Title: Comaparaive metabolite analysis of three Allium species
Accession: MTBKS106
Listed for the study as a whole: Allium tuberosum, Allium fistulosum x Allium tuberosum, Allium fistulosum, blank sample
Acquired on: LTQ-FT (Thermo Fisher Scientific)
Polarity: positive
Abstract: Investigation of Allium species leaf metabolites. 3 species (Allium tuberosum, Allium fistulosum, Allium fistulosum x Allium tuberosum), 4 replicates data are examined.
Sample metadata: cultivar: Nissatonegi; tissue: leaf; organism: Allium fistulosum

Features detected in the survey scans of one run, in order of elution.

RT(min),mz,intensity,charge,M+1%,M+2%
20.53,463.130,1.7e4,-,-,-
20.53,236.164,1.4e4,-,-,-
20.53,648.119,1.3e4,-,-,-
20.53,610.304,1.3e4,-,-,-
20.56,387.201,5.6e4,-,-,-
20.56,142.097,5.2e4,-,-,-
20.56,323.073,3.2e4,-,-,-
20.56,394.358,1.5e4,-,-,-
20.56,555.175,1.4e4,-,-,-
20.56,223.529,1.1e4,-,-,-
20.59,406.924,1.6e4,-,-,-
20.61,470.100,2.5e4,-,-,-
20.61,418.079,2.0e4,-,-,-
20.61,472.111,1.3e4,-,-,-
20.64,476.064,6.0e4,-,-,-
20.64,419.190,2.1e4,-,-,-
20.64,578.310,2.0e4,-,-,-
20.64,610.260,1.1e4,-,-,-
20.67,528.150,2.7e4,-,-,-
20.67,612.288,1.3e4,-,-,-
20.70,653.171,8.4e4,-,-,-
20.70,207.159,1.3e4,-,-,-
20.70,308.002,1.2e4,-,-,-
20.70,307.999,1.2e4,-,-,-
20.73,540.612,3.0e4,3,121,-
20.73,610.294,2.4e4,-,-,-
20.76,350.217,4.5e4,-,-,-
20.76,560.111,1.4e4,-,-,-
20.78,610.304,1.3e4,-,-,-
20.78,471.103,1.2e4,-,-,-
20.81,1120.726,1.9e4,-,-,-
20.81,629.193,1.6e4,-,-,-
20.84,540.243,3.6e4,-,-,-
20.84,558.919,2.9e4,-,-,-
20.84,1103.699,1.4e4,-,-,-
20.84,628.217,1.4e4,-,-,-
20.87,142.097,5.5e4,-,-,-
20.90,609.259,4.3e4,-,-,-
20.90,611.167,1.9e4,-,-,-
20.90,378.029,1.3e4,-,-,-
